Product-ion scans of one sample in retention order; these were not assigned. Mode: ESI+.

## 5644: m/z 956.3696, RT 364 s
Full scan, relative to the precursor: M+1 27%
peak;Product m/z;Relative [%]
1;956.3770;100
2;953.4326;1
3;940.4026;5
4;810.2942;10
5;796.2618;1
6;794.3277;15
7;766.2094;1
8;755.5102;1
9;751.2208;10
10;745.1356;1
11;735.2595;1
12;721.2159;1
13;707.1995;3
14;699.2651;9
15;698.3289;1
16;691.2166;1
17;683.2844;1
18;615.8787;1
19;613.9341;1
20;579.9242;1
21;574.4578;1
22;553.1885;1
23;539.1578;1
24;537.2310;1
25;515.2419;1
26;513.6545;1
27;494.1122;1
28;450.0856;1
29;417.8030;1
30;394.3228;1
31;362.3928;1
32;361.2246;1
33;335.1958;1
34;306.0282;1
35;267.0642;1
36;104.1131;2

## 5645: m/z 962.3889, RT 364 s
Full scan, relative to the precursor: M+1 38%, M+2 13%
peak;Product m/z;Relative [%]
1;962.3885;100
2;956.3770;15
3;816.3181;2
4;810.3142;2
5;802.2971;2
6;797.4837;2
7;795.3459;2
8;794.3356;17
9;751.1784;2
10;713.2144;3
11;705.2761;49
12;704.2874;1
13;703.1391;1
14;699.2354;2
15;651.8808;2
16;646.1774;1
17;625.2577;1
18;545.1821;2
19;537.2179;5
20;456.0984;1
21;448.1557;3
22;387.7255;1
23;376.7736;1
24;373.2465;1
25;361.2219;3
26;355.8360;1
27;289.3187;1
28;280.1016;2
29;262.9166;1
30;259.9377;1
31;226.8115;1
32;214.0865;1
33;206.1683;1
34;127.0299;1
35;112.0125;1
36;104.1060;2

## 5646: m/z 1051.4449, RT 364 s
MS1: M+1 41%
peak;Product m/z;Relative [%]
1;1051.4546;100
2;962.3754;1
3;794.3317;54
4;537.2179;2

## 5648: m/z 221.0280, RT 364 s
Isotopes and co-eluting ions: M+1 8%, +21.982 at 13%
peak;Product m/z;Relative [%]
1;197.0692;21
2;194.8129;21
3;194.2033;21
4;190.8551;21
5;189.1002;21
6;184.0802;50
7;176.1049;21
8;175.0211;21
9;173.9556;21
10;171.8655;25
11;167.0850;21
12;163.1321;21
13;162.9509;50
14;162.8092;21
15;159.8958;21
16;159.0617;21
17;158.1060;21
18;153.8341;21
19;150.8575;21
20;148.8070;21
21;147.0481;21
22;144.1703;21
23;143.8381;21
24;141.9950;21
25;140.0092;21
26;125.0152;25
27;124.0178;50
28;112.9933;25
29;104.1117;100
30;98.9784;25
31;98.0007;25
32;96.0076;25
33;95.0570;25
34;86.0997;25
35;67.9845;25
36;56.0468;25

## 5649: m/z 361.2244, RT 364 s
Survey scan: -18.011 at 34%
peak;Product m/z;Relative [%]
1;344.1183;1
2;343.0972;8
3;315.1473;1
4;309.0200;1
5;298.1241;1
6;284.0149;8
7;280.1063;1
8;266.0019;5
9;265.1087;6
10;260.9696;1
11;257.0950;1
12;253.9992;1
13;227.9898;3
14;221.0263;4
15;214.9324;2
16;214.0453;1
17;213.1006;1
18;185.0234;1
19;184.0802;7
20;180.0714;2
21;178.0292;4
22;166.0656;5
23;134.0655;1
24;125.0010;6
25;124.0100;1
26;104.1088;100
27;86.0984;21
28;78.9868;1
29;71.0769;2
30;60.0824;8

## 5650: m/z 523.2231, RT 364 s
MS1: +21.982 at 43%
peak;Product m/z;Relative [%]
1;464.1412;100
2;371.1452;1
3;369.2145;18
4;361.0910;3
5;355.1947;3
6;343.0894;3
7;340.1671;3
8;310.1377;93
9;309.1411;3
10;284.0243;3
11;281.0738;1
12;280.1086;7
13;268.2598;1
14;266.1074;52
15;265.1019;4
16;259.1271;6
17;258.1146;4
18;253.9634;1
19;241.1047;3
20;240.1063;28
21;221.0242;3
22;217.0702;1
23;216.9418;1
24;207.0166;1
25;198.0767;1
26;186.1338;3
27;184.0841;1
28;178.0255;1
29;162.1124;1
30;150.9887;1
31;123.0774;3
32;122.0754;6
33;105.1092;3
34;104.1088;29
35;86.0971;9
36;78.9856;3

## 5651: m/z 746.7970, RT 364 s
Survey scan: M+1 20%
peak;Product m/z;Relative [%]
1;707.2031;13
2;699.2612;17
3;553.1949;5
4;538.2216;11
5;537.2178;100
6;523.2092;14
7;464.1381;18
8;442.1098;3
9;428.2199;3
10;386.8542;3
11;378.7867;3
12;369.2227;5
13;361.2379;5
14;355.1894;3
15;314.8729;3
16;310.1402;11
17;296.0869;3
18;295.0383;3
19;284.1191;3
20;280.0992;41
21;266.1096;5
22;258.1236;5
23;253.8223;3
24;246.8228;3
25;240.1085;13
26;221.0242;5
27;204.9331;3
28;204.1151;3
29;184.0860;3
30;174.8520;3
31;159.1521;5
32;151.1355;3
33;104.1088;15
34;86.0997;3
35;84.0967;3
36;80.9966;3

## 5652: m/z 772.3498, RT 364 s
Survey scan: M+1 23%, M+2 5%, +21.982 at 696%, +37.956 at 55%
peak;Product m/z;Relative [%]
1;515.2322;100
2;361.2245;1
3;258.1213;16
4;104.1102;2

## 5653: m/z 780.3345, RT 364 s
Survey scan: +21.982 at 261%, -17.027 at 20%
peak;Product m/z;Relative [%]
1;772.3406;2
2;537.2145;1
3;523.2156;25
4;522.2164;1
5;515.2355;100
6;464.1260;1
7;361.2192;2
8;258.1213;9

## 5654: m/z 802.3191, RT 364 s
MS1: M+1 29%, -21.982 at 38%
peak;Product m/z;Relative [%]
1;802.3128;100
2;795.3220;11
3;794.3354;59
4;678.6523;2
5;655.2831;2
6;649.3284;2
7;634.2614;2
8;568.6787;2
9;554.2003;4
10;553.1982;30
11;545.2050;56
12;543.4705;2
13;538.2085;4
14;537.2178;25
15;534.8393;2
16;529.2346;2
17;523.2156;12
18;522.2228;4
19;502.3811;2
20;486.1378;8
21;467.6782;2
22;447.4805;2
23;427.0662;2
24;369.2145;4
25;361.2192;8
26;323.2951;2
27;303.8660;2
28;297.0743;2
29;296.0772;33
30;280.1039;4
31;272.1292;2
32;258.1191;4
33;253.9925;2
34;225.7650;2
35;131.1284;2
36;104.1074;10

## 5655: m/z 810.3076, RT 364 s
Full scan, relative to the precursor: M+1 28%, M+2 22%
peak;Product m/z;Relative [%]
1;810.3060;41
2;553.1949;100
3;545.1984;1
4;361.2272;2
5;296.0772;36
6;104.1117;3

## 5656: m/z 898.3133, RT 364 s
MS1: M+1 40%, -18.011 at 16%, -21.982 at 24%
peak;Product m/z;Relative [%]
1;898.3256;17
2;818.2705;3
3;810.2940;58
4;802.3208;62
5;801.3100;3
6;794.3394;3
7;702.2076;3
8;641.1890;23
9;640.0579;2
10;639.0165;2
11;605.1661;3
12;553.1884;100
13;545.1919;23
14;544.2014;2
15;537.2178;3
16;515.2386;2
17;491.0865;2
18;486.1192;2
19;483.2820;2
20;473.3727;2
21;406.8903;2
22;386.1828;2
23;384.0840;3
24;361.2192;3
25;338.3861;2
26;296.0748;27
27;280.0992;5
28;250.1436;2
29;243.1581;2
30;237.0002;3
31;223.0471;2
32;179.8490;2
33;154.0782;2
34;153.0455;2
35;69.0384;2
36;51.8981;2

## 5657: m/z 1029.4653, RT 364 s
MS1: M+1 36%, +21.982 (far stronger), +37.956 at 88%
peak;Product m/z;Relative [%]
1;1029.4552;100
2;1026.5488;2
3;1026.3507;2
4;898.3129;3
5;802.3049;7
6;794.3157;2
7;773.3290;2
8;772.3562;62
9;716.5848;1
10;675.3723;1
11;641.2068;1
12;576.8112;2
13;515.2291;88
14;482.0501;1
15;466.4937;1
16;460.4668;1
17;438.5180;1
18;422.4579;1
19;422.3164;2
20;404.7952;1
21;390.8393;1
22;387.3934;1
23;386.0392;1
24;384.0812;1
25;365.2502;1
26;361.2192;1
27;351.8098;1
28;328.6540;1
29;319.3199;1
30;308.7829;1
31;275.0651;1
32;258.1258;3
33;254.1134;1
34;247.9856;1
35;164.0092;1
36;163.1375;1

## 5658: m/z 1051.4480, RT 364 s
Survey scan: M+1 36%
peak;Product m/z;Relative [%]
1;1051.4453;100
2;1029.4597;1
3;794.3315;61
4;537.2178;2

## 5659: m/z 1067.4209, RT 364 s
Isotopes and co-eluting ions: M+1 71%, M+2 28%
peak;Product m/z;Relative [%]
1;1067.4187;30
2;1051.4543;100
3;810.3100;22
4;795.3300;1
5;794.3354;70
6;553.1817;2
7;537.2113;4
8;296.0748;1

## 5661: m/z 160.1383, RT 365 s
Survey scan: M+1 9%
peak;Product m/z;Relative [%]
1;160.1412;6
2;101.0628;33
3;83.0522;41
4;73.0669;2
5;60.0824;65
6;59.0509;38
7;58.0669;11
8;55.0559;100
9;53.0413;1
10;45.0586;5
11;44.0521;4
12;43.0200;11
13;41.0394;2

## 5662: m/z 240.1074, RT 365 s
peak;Product m/z;Relative [%]
1;233.9959;4
2;230.1508;4
3;218.9980;4
4;192.0355;4
5;181.0307;9
6;179.1880;4
7;178.9586;4
8;177.7893;4
9;176.1385;4
10;175.0323;4
11;171.8121;4
12;170.0922;4
13;167.9545;4
14;166.8417;4
15;166.0892;4
16;164.8202;4
17;164.0668;4
18;162.9599;4
19;160.9139;4
20;160.1358;4
21;158.1502;4
22;156.9771;4
23;124.9995;44
24;117.0202;4
25;111.9738;4
26;101.0656;22
27;86.0997;18
28;85.9915;9
29;83.0535;18
30;71.0721;4
31;60.0802;30
32;59.0509;9
33;56.9691;4
34;56.0500;9
35;55.0559;100
36;49.9247;4

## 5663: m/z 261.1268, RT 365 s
peak;Product m/z;Relative [%]
1;243.1165;4
2;206.0270;8
3;187.0841;10
4;186.0878;4
5;185.0807;8
6;184.0783;19
7;181.0326;4
8;180.0205;4
9;176.0228;4
10;169.0710;8
11;168.0820;6
12;167.0759;6
13;166.0656;15
14;150.0043;4
15;128.0122;8
16;127.0077;37
17;126.0055;10
18;125.0042;44
19;111.9723;2
20;107.1172;18
21;106.1130;17
22;105.1150;84
23;104.1088;100
24;100.9978;2
25;99.9792;4
26;98.9882;10
27;88.1064;4
28;87.1015;31
29;86.0971;45
30;71.0757;8
31;62.0946;4
32;61.0855;6
33;60.0813;22
34;59.0757;2
35;43.0422;2
36;41.0665;2

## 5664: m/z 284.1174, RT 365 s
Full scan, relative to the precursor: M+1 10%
peak;Product m/z;Relative [%]
1;284.1191;22
2;266.1074;33
3;236.1010;3
4;225.0371;5
5;210.0771;2
6;207.0328;32
7;187.1129;2
8;185.0884;2
9;184.0802;19
10;181.0099;4
11;177.0199;2
12;169.0070;2
13;166.0693;44
14;151.0008;5
15;125.0026;85
16;106.1144;2
17;104.1102;16
18;101.0430;48
19;98.9854;7
20;87.1041;2
21;86.0997;100
22;71.0733;10
23;70.0674;2
24;60.0813;9
25;44.0493;2

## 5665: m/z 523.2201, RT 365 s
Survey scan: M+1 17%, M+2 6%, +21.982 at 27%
peak;Product m/z;Relative [%]
1;523.2220;99
2;464.1412;84
3;369.2065;27
4;355.1947;5
5;310.1302;100
6;284.1191;3
7;283.1014;2
8;280.1110;5
9;273.9056;2
10;266.1050;49
11;265.1202;5
12;259.1248;3
13;258.1258;5
14;251.8402;2
15;248.0719;3
16;240.1106;18
17;236.1010;2
18;207.0348;3
19;204.1412;3
20;186.1338;3
21;184.0764;2
22;169.1953;2
23;166.0711;5
24;159.0085;2
25;146.0325;2
26;144.0505;3
27;125.0026;7
28;122.0738;10
29;104.1102;27
30;101.0444;3
31;98.9840;2
32;86.0971;24
33;73.0873;2
34;72.0851;2
35;71.0757;2
36;60.0867;3

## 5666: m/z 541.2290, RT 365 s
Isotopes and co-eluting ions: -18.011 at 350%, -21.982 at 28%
peak;Product m/z;Relative [%]
1;541.2318;11
2;537.2178;22
3;523.2220;80
4;487.1361;11
5;486.1347;22
6;464.1381;100
7;427.0516;16
8;375.8684;5
9;369.2145;11
10;361.2352;5
11;349.7489;5
12;339.3459;5
13;335.6616;5
14;334.6814;5
15;316.9662;5
16;314.9577;5
17;310.1352;98
18;296.7377;5
19;284.1143;91
20;283.1179;22
21;282.1044;16
22;281.1115;11
23;280.1016;60
24;266.1074;27
25;258.1100;54
26;249.1311;5
27;240.1106;16
28;221.0221;16
29;207.0227;5
30;168.1348;5
31;165.1577;5
32;133.8915;5
33;122.0816;5
34;104.1117;58
35;101.0133;5
36;86.0984;11

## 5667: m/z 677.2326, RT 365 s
peak;Product m/z;Relative [%]
1;677.2399;40
2;581.0956;13
3;547.2184;13
4;545.1755;13
5;544.2144;13
6;537.2145;42
7;523.2189;13
8;485.1189;6
9;482.2506;6
10;464.1502;6
11;456.1043;6
12;451.1357;6
13;448.6823;6
14;430.4943;6
15;420.1099;43
16;419.0391;6
17;399.9211;6
18;383.4645;6
19;370.2198;6
20;361.2138;6
21;361.0643;6
22;312.3369;6
23;310.1402;13
24;306.9606;6
25;296.0748;13
26;284.1143;19
27;282.0997;6
28;280.1016;100
29;258.1213;26
30;221.0263;6
31;168.8773;6
32;153.8132;6
33;141.1272;6
34;119.1338;6
35;104.1131;26
36;73.0993;6

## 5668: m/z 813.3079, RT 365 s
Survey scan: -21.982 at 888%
peak;Product m/z;Relative [%]
1;813.3132;71
2;797.3287;9
3;795.2983;9
4;794.3236;18
5;739.1820;9
6;730.6024;9
7;727.4188;9
8;683.4496;9
9;677.2363;9
10;648.0398;9
11;628.9952;9
12;570.0670;8
13;569.3458;9
14;566.9139;8
15;565.1351;9
16;561.0966;9
17;556.1937;100
18;555.1866;68
19;554.2068;18
20;553.1851;18
21;544.1161;9
22;537.2243;27
23;460.9886;9
24;405.8902;9
25;386.2905;9
26;364.2223;9
27;361.2165;9
28;343.1232;9
29;299.0833;27
30;298.0804;68
31;297.0840;9
32;296.0772;27
33;280.0992;27
34;122.9683;9
35;105.1136;9
36;57.0073;9

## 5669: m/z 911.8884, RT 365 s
peak;Product m/z;Relative [%]
1;911.8976;62
2;835.2178;12
3;813.3412;12
4;812.2354;6
5;795.3458;12
6;794.5058;6
7;794.3196;68
8;791.8500;6
9;783.8502;17
10;783.3348;100
11;772.3640;6
12;766.2092;6
13;737.2499;6
14;655.2831;17
15;654.7723;89
16;653.2054;6
17;585.3347;6
18;578.8348;6
19;556.1970;12
20;555.1965;6
21;554.1937;6
22;538.2150;6
23;537.1982;12
24;526.2128;12
25;515.2322;23
26;477.7092;6
27;453.0929;6
28;452.0794;6
29;361.2325;12
30;346.1705;6
31;343.2039;6
32;340.2215;6
33;280.1016;6
34;165.0999;6
35;104.1131;6
36;47.0403;6

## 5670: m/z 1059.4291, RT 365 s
peak;Product m/z;Relative [%]
1;1052.4663;11
2;1051.4270;22
3;912.4026;11
4;911.8848;17
5;810.3020;42
6;802.3168;100
7;801.3100;11
8;795.3101;11
9;794.3354;28
10;783.3387;11
11;743.4293;6
12;713.3118;6
13;654.7688;17
14;606.0099;6
15;598.8353;6
16;553.1917;6
17;551.1376;6
18;546.1078;6
19;545.2214;6
20;538.2085;6
21;537.1982;6
22;508.7705;6
23;505.1632;6
24;443.3488;6
25;433.3156;6
26;327.2923;6
27;320.2548;6
28;289.2326;6
29;270.7214;6
30;249.2375;6
31;224.7715;6
32;189.7811;6
33;160.1518;6
34;155.9768;6
35;109.0266;6
36;97.0002;6

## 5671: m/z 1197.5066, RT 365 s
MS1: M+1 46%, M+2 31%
peak;Product m/z;Relative [%]
1;1197.5222;98
2;1179.4363;11
3;1059.4352;21
4;1051.4270;100
5;985.0825;11
6;941.3766;11
7;940.3895;80
8;890.3654;11
9;802.3128;29
10;794.3077;39
11;781.2201;11
12;771.1342;5
13;763.9546;5
14;734.3374;11
15;710.3459;5
16;709.6756;5
17;582.6110;5
18;578.0101;5
19;551.5632;5
20;534.5143;5
21;533.6602;5
22;512.8425;5
23;510.7855;5
24;449.1230;5
25;340.2086;5
26;269.1490;5
27;258.1213;5
28;254.9251;5
29;228.9606;5
30;222.7408;5
31;216.1973;5
32;215.8688;5
33;195.8185;5
34;194.2170;5
35;192.2478;5
36;188.8587;5

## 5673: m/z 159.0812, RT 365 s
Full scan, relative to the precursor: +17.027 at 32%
peak;Product m/z;Relative [%]
1;135.8943;2
2;134.0054;1
3;132.1136;1
4;130.0685;1
5;126.0087;1
6;120.8596;1
7;120.1191;1
8;117.0568;2
9;116.8941;1
10;116.0751;1
11;115.0372;1
12;114.0580;3
13;113.0741;8
14;111.0241;1
15;106.0841;2
16;102.9492;1
17;98.9799;3
18;96.0503;5
19;88.1117;2
20;86.0606;3
21;84.0465;2
22;79.9943;2
23;70.0663;100
24;69.0302;2
25;68.0552;3
26;66.8996;1
27;65.0164;1
28;64.0613;1
29;57.9352;2
30;53.0372;2
31;51.0060;1
32;50.0221;1
33;49.0292;1
34;43.0569;3
35;42.0385;1
36;41.0440;2

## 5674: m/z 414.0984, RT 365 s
peak;Product m/z;Relative [%]
1;411.8694;4
2;384.3486;4
3;355.0598;4
4;339.9936;4
5;337.0149;8
6;326.4032;4
7;314.0756;4
8;311.7958;4
9;296.0701;53
10;295.1760;4
11;284.1169;4
12;280.9821;4
13;279.1617;4
14;279.0443;4
15;278.8330;4
16;269.7997;4
17;262.9440;4
18;258.1124;8
19;253.9926;4
20;250.9200;4
21;240.0411;8
22;237.0003;13
23;222.0304;13
24;208.0108;4
25;204.0229;4
26;192.9637;34
27;186.1281;4
28;170.1087;4
29;169.1021;4
30;162.9492;17
31;118.9253;4
32;104.1103;100
33;94.0867;4
34;86.0984;8
35;70.0651;17
36;52.0460;4

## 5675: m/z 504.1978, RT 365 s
peak;Product m/z;Relative [%]
1;494.0686;6
2;485.1346;6
3;472.1720;12
4;471.1801;19
5;465.1168;6
6;464.1111;6
7;451.8974;6
8;450.0828;19
9;444.0980;6
10;442.5091;6
11;435.0348;6
12;434.1207;6
13;428.6943;6
14;421.3353;6
15;414.0971;6
16;412.0976;12
17;382.0679;6
18;355.7963;6
19;296.0677;19
20;294.2616;6
21;289.0272;6
22;281.1069;6
23;280.1064;43
24;277.0243;6
25;272.1293;6
26;259.1136;6
27;258.1102;6
28;236.9895;6
29;227.0783;12
30;221.0368;19
31;195.0936;6
32;192.9715;6
33;105.1151;6
34;104.8544;6
35;104.1074;100
36;86.0945;6

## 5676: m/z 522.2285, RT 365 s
peak;Product m/z;Relative [%]
1;463.1488;62
2;440.1973;12
3;404.0323;6
4;376.0375;6
5;373.2982;6
6;368.2136;31
7;367.0522;6
8;366.9499;6
9;354.2049;6
10;346.9765;6
11;309.1412;98
12;302.1586;6
13;296.0797;6
14;281.1187;6
15;280.0923;12
16;274.0220;6
17;271.3046;6
18;265.1111;95
19;258.1192;100
20;240.1129;18
21;221.0201;6
22;206.0251;6
23;195.9936;6
24;191.7747;6
25;185.1363;6
26;184.8954;6
27;144.0540;18
28;136.1270;6
29;122.0754;90
30;120.9600;6
31;104.1074;34
32;86.0997;31
33;84.8692;6
34;82.0664;6
35;71.0650;6
36;42.0157;6

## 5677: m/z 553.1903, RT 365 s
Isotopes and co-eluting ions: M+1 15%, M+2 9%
peak;Product m/z;Relative [%]
1;296.0773;100
2;237.0003;6
3;104.1103;10
4;86.0984;1

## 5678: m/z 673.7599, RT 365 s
peak;Product m/z;Relative [%]
1;554.2204;1
2;553.1985;6
3;545.2315;1
4;538.2250;2
5;537.2213;9
6;361.2167;1
7;297.0866;2
8;296.0797;100
9;280.1017;4
10;258.1260;2
11;236.9981;11
12;221.0306;1
13;104.1103;9

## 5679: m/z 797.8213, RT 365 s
peak;Product m/z;Relative [%]
1;795.3581;35
2;794.3398;87
3;553.1820;53
4;545.2119;53
5;541.2288;35
6;540.2059;53
7;539.2264;53
8;538.2153;53
9;537.2050;100
10;523.2062;35
11;484.3456;18
12;464.1808;18
13;453.5450;35
14;437.2096;18
15;413.7168;18
16;408.3318;18
17;373.4340;18
18;369.1472;18
19;361.2113;18
20;358.6518;18
21;342.9047;18
22;335.1496;18
23;330.7262;18
24;316.9763;18
25;296.0797;35
26;282.1328;18
27;281.1187;18
28;280.1135;35
29;254.1136;18
30;223.9948;18
31;202.8983;18
32;143.8213;18
33;104.1117;53
34;66.0346;18
35;64.0096;18
36;55.9774;18

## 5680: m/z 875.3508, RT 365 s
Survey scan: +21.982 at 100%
peak;Product m/z;Relative [%]
1;810.2864;29
2;797.3649;19
3;795.3224;29
4;794.3200;100
5;721.2539;10
6;711.1818;10
7;699.2430;19
8;640.2929;10
9;629.7923;10
10;619.2316;10
11;618.2947;10
12;618.1760;10
13;600.1776;10
14;585.3010;10
15;553.1886;10
16;537.2344;49
17;443.1893;10
18;369.0392;10
19;368.3565;10
20;363.2361;10
21;361.2274;19
22;358.7609;10
23;296.0531;10
24;283.1086;10
25;281.0999;10
26;280.1041;10
27;272.1339;10
28;268.1379;10
29;247.7865;10
30;226.8581;10
31;206.8166;10
32;205.9807;10
33;203.0224;10
34;179.9113;10
35;153.8725;10
36;104.1117;49

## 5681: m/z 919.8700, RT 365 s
peak;Product m/z;Relative [%]
1;794.3160;31
2;791.8267;31
3;791.3166;100
4;780.1956;21
5;776.1850;21
6;735.3054;10
7;727.4835;10
8;662.7732;42
9;656.9357;10
10;600.4909;10
11;599.1279;10
12;582.7877;10
13;553.1853;21
14;537.2213;21
15;534.1962;10
16;521.1541;10
17;470.8110;10
18;434.3169;10
19;429.3522;10
20;412.4229;10
21;409.7758;10
22;405.4658;10
23;402.0461;10
24;394.0746;10
25;382.7303;10
26;381.1318;10
27;369.3201;10
28;361.2194;21
29;342.2024;10
30;299.1856;10
31;298.7895;10
32;280.0993;10
33;275.7743;10
34;265.0883;10
35;216.8943;10
36;104.1089;21

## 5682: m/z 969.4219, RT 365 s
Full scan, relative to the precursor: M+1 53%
peak;Product m/z;Relative [%]
1;969.4164;72
2;802.3092;2
3;801.1751;2
4;799.2192;2
5;795.3264;2
6;794.3160;100
7;793.0807;2
8;791.8385;2
9;791.3245;4
10;781.5229;2
11;735.2406;9
12;712.3103;9
13;683.1229;2
14;679.4657;2
15;668.6401;2
16;666.4651;2
17;663.2834;2
18;636.9793;2
19;617.7078;2
20;600.1465;2
21;537.2083;4
22;492.1618;2
23;464.9926;2
24;449.3615;2
25;427.1913;2
26;418.0502;2
27;405.7800;2
28;312.2600;2
29;296.0773;2
30;280.1111;2
31;279.2626;2
32;239.0579;4
33;235.8679;2
34;209.1189;2
35;145.1897;2
36;104.1074;4

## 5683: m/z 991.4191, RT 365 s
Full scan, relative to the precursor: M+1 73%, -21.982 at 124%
peak;Product m/z;Relative [%]
1;991.4183;100
2;988.3718;3
3;969.4164;11
4;816.3022;3
5;802.2933;3
6;795.3224;3
7;794.3279;91
8;734.3073;38
9;732.0355;3
10;690.2379;1
11;634.9344;1
12;624.1690;1
13;610.1446;1
14;599.5408;1
15;591.9395;3
16;567.7778;1
17;537.2213;12
18;526.0002;1
19;501.1096;1
20;490.7380;1
21;477.1905;4
22;444.8595;1
23;422.8944;1
24;390.8506;3
25;345.0029;1
26;316.7512;1
27;306.3209;1
28;283.1086;1
29;280.0993;3
30;275.2518;1
31;270.1022;1
32;249.1046;1
33;221.0243;1
34;191.0320;1
35;184.0479;1
36;104.1117;3

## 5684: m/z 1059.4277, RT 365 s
peak;Product m/z;Relative [%]
1;1059.4312;96
2;1051.4275;13
3;991.4183;78
4;890.7014;13
5;802.3013;84
6;794.3359;100
7;734.3073;27
8;713.4548;7
9;709.8220;7
10;680.4112;7
11;633.6141;7
12;632.0939;7
13;627.3611;7
14;624.1725;7
15;593.3182;7
16;555.6671;7
17;545.2151;13
18;538.2120;7
19;537.2083;27
20;535.2557;7
21;499.9368;7
22;486.4480;7
23;469.3119;7
24;466.8764;7
25;406.9188;7
26;361.2247;7
27;330.8054;7
28;319.7346;7
29;274.9161;7
30;205.9727;7
31;203.9084;7
32;143.0756;7
33;104.1117;34
34;83.0125;7
35;71.9957;7
36;62.0194;7

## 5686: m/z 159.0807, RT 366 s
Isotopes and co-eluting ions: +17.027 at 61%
peak;Product m/z;Relative [%]
1;114.0595;1
2;113.0756;4
3;98.9813;1
4;86.0645;2
5;70.0663;100
6;68.0517;3
7;43.0569;3

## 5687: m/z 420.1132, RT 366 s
peak;Product m/z;Relative [%]
1;359.8264;9
2;307.7048;9
3;296.0773;9
4;295.9637;9
5;288.0914;9
6;280.1064;71
7;266.1098;26
8;263.8267;9
9;258.1508;9
10;243.8600;9
11;221.0222;100
12;217.1241;75
13;204.0951;34
14;199.1086;17
15;198.9817;26
16;194.9895;9
17;187.8808;9
18;186.0860;17
19;168.0802;9
20;162.1178;9
21;149.0008;9
22;144.0692;17
23;138.0555;26
24;132.0038;9
25;126.0592;17
26;116.0736;43
27;104.1046;26
28;98.0091;9
29;96.0462;9
30;86.0619;9
31;84.0491;17
32;74.0626;17
33;72.0947;9
34;70.0651;95
35;63.0117;9
36;60.0476;17

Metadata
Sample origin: Homo sapiens
MS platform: ABI Sciex 6600 TripleTOF
Genotype: YEATS8 knockdown
Material: breast cancer cells
Strain: MCF-7
Sample: sample source: MCF-7 cell; chromatography: Reversed phase; ACQUITY UPLC BEH Amide (100 x 2.1mm,1.7um)
Project: Untargeted metabolomic profile in control and YEATS4 knockdown MCF-7 cells
Repository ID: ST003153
